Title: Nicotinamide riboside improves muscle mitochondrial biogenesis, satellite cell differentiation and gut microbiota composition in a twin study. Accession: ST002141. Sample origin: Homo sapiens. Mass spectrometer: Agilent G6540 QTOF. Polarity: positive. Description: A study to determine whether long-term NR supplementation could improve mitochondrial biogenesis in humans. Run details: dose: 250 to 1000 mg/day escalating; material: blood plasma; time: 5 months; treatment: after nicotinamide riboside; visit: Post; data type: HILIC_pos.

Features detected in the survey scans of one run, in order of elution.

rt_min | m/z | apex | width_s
9.23 | 152.947 | 4.8e2 | 7
9.24 | 230.890 | 8.0e2 | 40
9.25 | 384.346 | 6.8e2 | 8
9.25 | 282.905 | 6.1e2 | 4
9.25 | 157.170 | 6.0e2 | 26
9.25 | 313.364 | 5.6e2 | 10
9.26 | 350.327 | 6.2e2 | 20
9.26 | 145.076 | 5.2e2 | 15
9.26 | 540.447 | 4.9e2 | 18
9.27 | 165.111 | 5.4e2 | 4
9.27 | 92.933 | 4.6e2 | 7
9.27 | 111.091 | 4.1e2 | 8
9.28 | 251.183 | 8.0e2 | 5
9.29 | 336.322 | 7.9e2 | 9
9.29 | 584.472 | 5.5e2 | 8
9.29 | 203.063 | 5.1e2 | 3
9.30 | 208.133 | 7.0e2 | 9
9.30 | 199.132 | 6.7e2 | 7
9.30 | 287.887 | 4.7e2 | 4
9.32 | 408.367 | 6.9e2 | 7
9.32 | 243.287 | 5.8e2 | 8
9.32 | 214.254 | 4.7e2 | 4
9.32 | 284.332 | 4.1e2 | 3
9.33 | 316.319 | 5.9e2 | 6
9.34 | 193.974 | 6.0e2 | 7
9.34 | 428.337 | 4.5e2 | 10
9.35 | 298.878 | 4.8e2 | 7
9.35 | 218.138 | 4.7e2 | 5
9.35 | 547.487 | 4.4e2 | 7
9.40 | 226.180 | 5.1e2 | 9
9.41 | 199.128 | 5.8e2 | 6
9.41 | 709.517 | 4.5e2 | 4
9.41 | 325.204 | 4.0e2 | 7
9.42 | 279.160 | 6.8e2 | 12
9.42 | 137.071 | 5.5e2 | 7
9.43 | 172.956 | 7.0e2 | 12
9.43 | 225.131 | 6.3e2 | 26
9.43 | 111.055 | 4.8e2 | 15
9.43 | 196.124 | 4.4e2 | 6
9.44 | 132.102 | 1.2e3 | 4
9.45 | 243.287 | 6.5e2 | 11
9.46 | 244.192 | 6.8e2 | 22
9.47 | 210.160 | 5.1e2 | 4
9.47 | 239.082 | 4.9e2 | 12
9.47 | 675.676 | 4.7e2 | 9
9.47 | 152.947 | 4.0e2 | 10
9.48 | 468.390 | 7.0e2 | 13
9.48 | 165.113 | 4.9e2 | 12
9.48 | 322.282 | 4.6e2 | 7
9.49 | 199.132 | 6.4e2 | 6
9.49 | 380.338 | 4.9e2 | 20
9.49 | 316.323 | 4.6e2 | 4
9.49 | 600.470 | 4.2e2 | 24
9.49 | 556.441 | 4.2e2 | 6
9.49 | 340.352 | 4.1e2 | 16
9.50 | 395.355 | 4.4e2 | 6
9.50 | 239.147 | 4.0e2 | 4
9.54 | 284.294 | 6.1e2 | 11
9.54 | 298.877 | 4.8e2 | 18
9.54 | 282.904 | 4.2e2 | 23
9.55 | 336.323 | 7.7e2 | 10
9.55 | 322.287 | 4.2e2 | 5
9.55 | 272.234 | 4.2e2 | 7
9.55 | 393.291 | 4.1e2 | 13
9.56 | 287.890 | 6.1e2 | 7
9.56 | 237.233 | 6.1e2 | 32
9.57 | 104.071 | 7.5e2 | 4
9.57 | 316.320 | 6.1e2 | 10
9.57 | 112.039 | 5.1e2 | 16
9.58 | 141.102 | 5.2e2 | 4
9.58 | 369.383 | 5.2e2 | 22
9.58 | 422.327 | 4.7e2 | 4
9.59 | 239.150 | 5.9e2 | 6
9.60 | 384.401 | 8.3e2 | 17
9.62 | 196.152 | 4.6e2 | 9
9.63 | 199.130 | 6.0e2 | 7
9.64 | 336.323 | 5.5e2 | 9
9.65 | 547.491 | 4.9e2 | 15
9.65 | 380.335 | 4.4e2 | 3
9.65 | 229.197 | 4.0e2 | 4
9.66 | 214.917 | 9.4e2 | 7
9.66 | 413.266 | 4.4e2 | 12
9.66 | 787.603 | 4.0e2 | 14
9.67 | 538.537 | 4.1e2 | 11
9.68 | 313.366 | 7.6e2 | 29
9.68 | 340.350 | 5.0e2 | 11
9.68 | 143.117 | 4.8e2 | 18
9.69 | 172.956 | 8.8e2 | 13
9.69 | 251.185 | 7.0e2 | 18
9.69 | 556.442 | 5.5e2 | 8
9.69 | 322.283 | 4.5e2 | 8
9.72 | 62.929 | 4.7e2 | 16
9.72 | 408.368 | 4.4e2 | 9
9.72 | 111.091 | 4.1e2 | 13
9.73 | 165.110 | 5.5e2 | 10
9.73 | 162.126 | 4.6e2 | 4
9.73 | 675.675 | 4.0e2 | 5
9.74 | 786.600 | 5.7e2 | 37
9.75 | 226.181 | 4.7e2 | 5
9.75 | 244.189 | 4.7e2 | 6
9.75 | 273.256 | 4.2e2 | 5
9.77 | 84.960 | 8.9e2 | 4
9.78 | 135.066 | 4.8e2 | 10
9.79 | 157.170 | 4.2e2 | 6
9.80 | 229.198 | 4.5e2 | 20
9.81 | 384.400 | 6.5e2 | 16
9.82 | 203.060 | 6.1e2 | 14
9.82 | 350.325 | 5.2e2 | 8
9.82 | 339.902 | 4.8e2 | 8
9.82 | 393.290 | 4.4e2 | 7
9.83 | 380.335 | 5.3e2 | 18
9.83 | 336.325 | 5.1e2 | 9
9.83 | 239.082 | 3.9e2 | 12
9.84 | 394.165 | 8.8e2 | 51
9.84 | 276.195 | 7.2e2 | 6
9.84 | 298.877 | 5.8e2 | 7
9.84 | 212.144 | 4.1e2 | 3
9.84 | 243.134 | 4.0e2 | 9
9.85 | 223.217 | 4.3e2 | 4
9.85 | 419.315 | 4.0e2 | 21
9.86 | 223.153 | 6.1e2 | 16
9.86 | 239.148 | 5.7e2 | 15
9.88 | 322.284 | 6.1e2 | 4
9.91 | 226.180 | 6.2e2 | 6
9.91 | 413.266 | 4.1e2 | 13
9.92 | 251.185 | 1.1e3 | 9
9.92 | 225.131 | 6.7e2 | 23
9.92 | 103.049 | 4.5e2 | 18
9.93 | 310.309 | 8.7e2 | 5
9.93 | 547.495 | 4.0e2 | 8
9.94 | 428.336 | 5.3e2 | 12
9.95 | 193.974 | 6.5e2 | 3
9.95 | 62.929 | 5.1e2 | 6
9.95 | 168.016 | 4.4e2 | 10
9.95 | 296.215 | 4.0e2 | 8
9.96 | 384.402 | 9.7e2 | 24
9.96 | 227.172 | 4.9e2 | 4
9.96 | 157.171 | 4.7e2 | 6
9.96 | 675.672 | 4.2e2 | 6
9.97 | 199.140 | 5.1e2 | 4
9.98 | 119.090 | 1.1e3 | 14
9.98 | 468.390 | 5.9e2 | 15
9.98 | 165.112 | 5.7e2 | 15
9.98 | 287.888 | 5.6e2 | 3
9.98 | 147.983 | 4.1e2 | 20
9.99 | 143.117 | 5.5e2 | 4
9.99 | 151.036 | 5.4e2 | 18
9.99 | 212.146 | 5.3e2 | 9
9.99 | 114.091 | 4.0e2 | 15
10.00 | 512.416 | 5.3e2 | 18
10.00 | 614.482 | 4.1e2 | 36
10.01 | 195.186 | 6.0e2 | 12
10.01 | 311.055 | 5.5e2 | 12
10.01 | 369.383 | 4.4e2 | 15
10.02 | 203.057 | 7.1e2 | 8
10.02 | 350.324 | 5.8e2 | 9
10.02 | 325.200 | 5.0e2 | 5
10.02 | 289.292 | 4.8e2 | 5
10.02 | 340.351 | 4.2e2 | 3
10.03 | 336.320 | 5.0e2 | 6
10.03 | 166.122 | 4.6e2 | 14
10.03 | 419.315 | 4.1e2 | 26
10.04 | 326.253 | 4.7e2 | 10
10.05 | 422.325 | 6.0e2 | 7
10.05 | 226.159 | 4.5e2 | 9
10.05 | 364.342 | 4.5e2 | 6
10.06 | 109.076 | 1.2e3 | 2
10.06 | 239.150 | 4.2e2 | 3
10.07 | 309.230 | 9.3e2 | 5
10.07 | 209.137 | 6.4e2 | 10
10.08 | 222.113 | 9.8e2 | 58
10.08 | 279.157 | 7.2e2 | 6
10.08 | 210.158 | 6.2e2 | 5
10.08 | 604.384 | 5.5e2 | 10
10.09 | 570.456 | 5.9e2 | 12
10.09 | 496.420 | 5.2e2 | 39
10.09 | 227.174 | 5.0e2 | 7
10.09 | 316.321 | 4.9e2 | 5
10.09 | 565.566 | 4.8e2 | 12
10.10 | 193.974 | 4.7e2 | 5
10.11 | 336.324 | 5.9e2 | 17
10.11 | 284.295 | 4.7e2 | 13
10.13 | 123.083 | 6.0e2 | 2
10.13 | 339.904 | 4.4e2 | 6
10.13 | 528.245 | 4.2e2 | 5
10.14 | 208.134 | 7.4e2 | 17
10.14 | 147.983 | 4.1e2 | 15
10.14 | 675.675 | 4.0e2 | 11
10.15 | 786.602 | 5.6e2 | 7
10.15 | 188.128 | 4.7e2 | 7
10.15 | 310.313 | 4.4e2 | 12
10.16 | 157.170 | 6.4e2 | 15
10.16 | 374.363 | 5.0e2 | 15
10.17 | 149.023 | 1.2e3 | 6
10.17 | 143.117 | 6.5e2 | 10
10.17 | 310.230 | 4.2e2 | 9
10.18 | 252.188 | 5.5e2 | 2
10.18 | 300.200 | 4.1e2 | 5
10.19 | 239.148 | 8.1e2 | 9
10.19 | 244.191 | 7.6e2 | 30
10.19 | 225.133 | 7.1e2 | 6
10.20 | 350.327 | 5.4e2 | 4
10.21 | 152.118 | 1.1e3 | 34
10.21 | 394.350 | 8.2e2 | 3
10.22 | 310.309 | 5.3e2 | 6
10.22 | 267.176 | 4.2e2 | 6
10.23 | 422.329 | 4.4e2 | 4
10.24 | 223.154 | 1.3e3 | 6
10.24 | 179.127 | 1.1e3 | 7
10.24 | 437.345 | 1.0e3 | 8
10.25 | 195.185 | 5.7e2 | 6
10.25 | 229.198 | 5.1e2 | 12
10.25 | 243.287 | 4.5e2 | 8
10.25 | 155.082 | 4.0e2 | 15
10.26 | 452.393 | 5.1e2 | 36
10.26 | 125.070 | 4.2e2 | 32
10.27 | 271.916 | 1.3e3 | 35
10.28 | 104.070 | 9.4e2 | 3
10.29 | 309.228 | 1.6e3 | 29
10.29 | 256.175 | 7.2e2 | 7
10.29 | 312.238 | 6.4e2 | 24
10.29 | 252.187 | 5.5e2 | 6
10.30 | 428.339 | 4.7e2 | 5
10.32 | 287.888 | 7.0e2 | 8
10.32 | 340.350 | 4.5e2 | 11
10.32 | 166.123 | 4.4e2 | 13
10.32 | 162.125 | 4.1e2 | 6
10.33 | 209.138 | 7.0e2 | 37
10.33 | 237.233 | 6.5e2 | 27
10.33 | 279.157 | 6.0e2 | 9
10.34 | 212.149 | 6.7e2 | 13
10.34 | 226.161 | 6.1e2 | 9
10.34 | 101.060 | 5.5e2 | 7
10.34 | 148.111 | 4.1e2 | 8
10.34 | 675.678 | 4.0e2 | 8
10.35 | 230.890 | 5.1e2 | 38
10.35 | 178.123 | 5.1e2 | 5
10.36 | 199.131 | 9.4e2 | 5
10.37 | 122.054 | 6.0e2 | 18
10.37 | 310.311 | 5.1e2 | 8
10.38 | 281.196 | 7.9e2 | 23
10.38 | 123.085 | 6.2e2 | 10
10.38 | 428.333 | 4.8e2 | 7
10.39 | 195.185 | 6.0e2 | 7
10.40 | 176.082 | 4.4e2 | 9
10.41 | 295.212 | 1.8e3 | 26
10.41 | 358.368 | 1.1e3 | 9
10.41 | 393.291 | 5.2e2 | 18
10.42 | 166.121 | 8.1e2 | 5
10.42 | 252.188 | 5.7e2 | 6
10.42 | 208.135 | 5.6e2 | 7
10.42 | 496.420 | 4.2e2 | 18
10.43 | 225.131 | 9.1e2 | 15
10.43 | 165.112 | 7.9e2 | 14
10.43 | 239.149 | 7.3e2 | 8
10.43 | 313.364 | 5.8e2 | 12
10.43 | 123.055 | 5.7e2 | 16
10.43 | 298.222 | 5.7e2 | 6
10.43 | 227.174 | 5.3e2 | 9
10.44 | 229.199 | 5.2e2 | 6
10.44 | 181.134 | 4.4e2 | 6
10.44 | 327.078 | 4.3e2 | 10
10.45 | 547.492 | 4.8e2 | 17
10.45 | 97.968 | 4.3e2 | 19
10.45 | 143.082 | 4.3e2 | 5
10.46 | 150.111 | 5.6e2 | 4
10.46 | 212.145 | 4.9e2 | 7
10.46 | 111.055 | 4.1e2 | 9
10.46 | 380.338 | 4.0e2 | 15
10.47 | 214.252 | 4.4e2 | 10
10.48 | 132.102 | 9.2e2 | 4
10.49 | 384.402 | 8.0e2 | 3
10.49 | 208.133 | 7.1e2 | 15
10.49 | 336.327 | 6.1e2 | 6
10.49 | 59.049 | 5.9e2 | 7
10.49 | 296.212 | 5.6e2 | 7
10.49 | 122.055 | 5.6e2 | 12
10.49 | 196.125 | 4.4e2 | 13
10.49 | 195.187 | 4.3e2 | 3
10.51 | 74.096 | 4.8e2 | 12
10.51 | 162.127 | 4.2e2 | 6
10.51 | 272.232 | 4.0e2 | 9
10.52 | 392.288 | 2.1e3 | 112
10.52 | 142.097 | 8.8e2 | 19
10.52 | 112.039 | 4.7e2 | 7
10.53 | 203.055 | 1.2e3 | 20
10.53 | 310.229 | 4.8e2 | 3
10.53 | 322.286 | 4.1e2 | 8
10.54 | 210.167 | 4.9e2 | 7
10.56 | 435.322 | 1.2e3 | 43
10.56 | 123.084 | 6.2e2 | 9
10.56 | 151.036 | 5.4e2 | 10
10.56 | 422.332 | 4.0e2 | 5
10.57 | 261.887 | 4.2e2 | 6
10.58 | 155.081 | 7.3e2 | 2
10.58 | 252.190 | 5.1e2 | 4
10.58 | 135.064 | 4.7e2 | 5
10.58 | 300.200 | 4.6e2 | 7
10.59 | 326.255 | 6.1e2 | 32
10.59 | 482.402 | 5.4e2 | 9
10.59 | 369.383 | 3.9e2 | 19
10.60 | 311.055 | 6.3e2 | 19
10.60 | 166.122 | 4.8e2 | 6
10.60 | 115.087 | 4.0e2 | 7
10.61 | 193.143 | 1.2e3 | 37
10.61 | 238.172 | 6.9e2 | 9
10.61 | 256.175 | 5.5e2 | 17
10.61 | 89.060 | 4.3e2 | 5
10.62 | 312.237 | 8.2e2 | 13
10.62 | 129.102 | 8.2e2 | 16
10.62 | 310.225 | 4.9e2 | 7
10.63 | 199.130 | 7.3e2 | 13
10.63 | 103.050 | 5.5e2 | 7
10.63 | 150.113 | 4.9e2 | 12
10.64 | 255.232 | 5.5e2 | 15
10.65 | 168.123 | 1.4e3 | 29
10.65 | 219.047 | 5.1e2 | 8
10.66 | 195.184 | 7.6e2 | 3
10.66 | 117.090 | 4.6e2 | 9
10.66 | 294.205 | 4.5e2 | 4
10.67 | 707.491 | 6.2e2 | 6
10.67 | 178.123 | 6.1e2 | 10
10.68 | 766.618 | 6.5e2 | 4
10.68 | 366.371 | 4.5e2 | 6
10.69 | 538.538 | 1.6e3 | 5
10.69 | 281.196 | 9.4e2 | 13
10.69 | 563.468 | 7.0e2 | 4
10.69 | 226.159 | 6.4e2 | 10
10.69 | 582.591 | 4.7e2 | 7
10.69 | 339.902 | 4.1e2 | 6
10.69 | 694.494 | 4.1e2 | 4
10.69 | 520.434 | 4.0e2 | 4
10.70 | 786.600 | 1.3e3 | 7
10.70 | 203.058 | 9.9e2 | 7
10.70 | 282.279 | 6.9e2 | 2
10.70 | 800.619 | 6.4e2 | 6
10.71 | 794.651 | 1.7e3 | 9
10.71 | 235.000 | 9.6e2 | 15
10.71 | 572.448 | 6.3e2 | 8
10.71 | 586.464 | 5.6e2 | 4
10.71 | 610.621 | 5.5e2 | 7
10.72 | 109.076 | 1.1e3 | 7
10.72 | 714.592 | 5.9e2 | 5
10.72 | 628.503 | 5.5e2 | 9
10.72 | 752.614 | 4.4e2 | 4
10.72 | 684.598 | 4.2e2 | 3
10.73 | 756.631 | 1.1e3 | 5
10.73 | 212.148 | 1.0e3 | 4
10.73 | 593.596 | 9.2e2 | 6
10.73 | 768.636 | 8.6e2 | 10
10.73 | 698.589 | 5.1e2 | 3
10.73 | 728.604 | 4.9e2 | 4
10.74 | 784.667 | 5.9e2 | 6
10.74 | 522.595 | 5.6e2 | 6
10.74 | 675.672 | 5.4e2 | 19
10.74 | 742.626 | 5.3e2 | 5
10.74 | 615.491 | 4.3e2 | 6
10.75 | 740.637 | 5.6e2 | 2
10.75 | 508.543 | 4.5e2 | 5
10.75 | 148.110 | 4.2e2 | 4
10.76 | 193.973 | 6.6e2 | 11
10.76 | 770.646 | 4.6e2 | 9
10.77 | 229.198 | 5.9e2 | 6
10.77 | 817.800 | 5.2e2 | 9
10.77 | 744.555 | 5.1e2 | 12
10.77 | 829.797 | 4.5e2 | 4
10.78 | 865.706 | 7.5e2 | 4
10.78 | 812.690 | 4.0e2 | 7
10.79 | 174.953 | 7.0e2 | 18
10.79 | 819.724 | 5.9e2 | 10
10.79 | 740.669 | 5.1e2 | 6
10.79 | 834.833 | 4.7e2 | 6
10.79 | 771.781 | 4.7e2 | 4
10.79 | 820.816 | 4.0e2 | 4
10.80 | 759.756 | 7.0e2 | 6
10.80 | 859.843 | 6.0e2 | 9
10.80 | 862.840 | 5.3e2 | 6
10.80 | 766.682 | 5.3e2 | 4
10.80 | 119.088 | 4.5e2 | 4
10.80 | 779.694 | 4.5e2 | 6
10.80 | 752.668 | 4.1e2 | 6
10.80 | 712.644 | 4.1e2 | 2
10.81 | 880.718 | 1.3e3 | 6
10.81 | 729.747 | 5.5e2 | 7
10.81 | 131.930 | 5.2e2 | 7
10.81 | 827.818 | 4.6e2 | 7
10.81 | 846.853 | 4.1e2 | 7
10.82 | 1118.745 | 9.9e2 | 8
10.82 | 773.795 | 5.5e2 | 5
10.82 | 778.692 | 5.2e2 | 7
10.82 | 799.790 | 4.7e2 | 4
10.82 | 818.806 | 4.7e2 | 6
10.82 | 871.847 | 4.2e2 | 6
10.83 | 881.720 | 1.3e3 | 4
10.83 | 792.705 | 1.2e3 | 6
10.83 | 168.120 | 6.1e2 | 4
10.83 | 860.855 | 6.1e2 | 5
10.83 | 780.701 | 6.0e2 | 4
10.83 | 801.798 | 5.9e2 | 9
10.83 | 804.706 | 5.1e2 | 6
